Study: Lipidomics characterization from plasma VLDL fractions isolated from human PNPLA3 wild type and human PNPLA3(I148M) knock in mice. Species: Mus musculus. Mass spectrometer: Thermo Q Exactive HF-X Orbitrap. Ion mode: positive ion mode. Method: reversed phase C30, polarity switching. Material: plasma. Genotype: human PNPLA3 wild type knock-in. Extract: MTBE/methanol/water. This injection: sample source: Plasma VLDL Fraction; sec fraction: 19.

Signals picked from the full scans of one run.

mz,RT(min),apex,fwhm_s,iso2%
1349.8902,12.85,4.4e5,39,-
793.5446,12.85,3.6e5,35,-
820.5911,12.87,3.1e5,10,-
1071.7593,12.87,2.2e5,10,-
541.4510,12.89,2.2e5,24,-
1342.9273,12.92,2.6e5,25,-
262.1130,12.92,2.3e5,15,-
776.5471,12.93,1.1e6,53,-
1347.8834,12.93,8.7e5,37,-
1070.7555,12.93,3.0e5,46,-
364.3420,12.93,2.6e5,38,-
758.6350,12.95,4.4e5,10,-
243.1089,12.95,2.7e5,41,-
223.1183,12.95,2.6e5,41,-
568.5675,12.95,2.5e5,19,-
212.1493,12.95,2.5e5,41,-
359.1673,12.95,2.4e5,32,-
323.2984,12.96,3.7e5,43,-
256.1755,12.96,3.4e5,46,-
551.3289,12.96,3.3e5,8,-
740.7000,12.96,2.7e5,7,-
209.1536,12.96,2.6e5,32,-
875.7563,12.96,2.4e5,5,-
791.5565,12.96,2.3e5,5,-
331.0315,12.96,2.2e5,19,-
721.5073,12.98,1.0e6,55,-
701.4102,12.98,8.0e5,66,-
833.5701,12.98,5.4e5,35,-
777.5519,12.98,5.4e5,55,-
728.4691,12.98,4.7e5,55,-
261.1312,12.98,3.2e5,43,-
716.5528,12.98,3.2e5,43,-
235.1550,12.98,2.6e5,39,-
341.1931,12.98,2.5e5,13,-
283.0802,12.98,2.5e5,26,-
559.5561,12.98,2.3e5,11,-
213.1709,12.98,2.3e5,15,-
721.6218,12.99,5.3e5,39,-
214.1298,12.99,3.0e5,17,-
213.1097,12.99,2.7e5,44,-
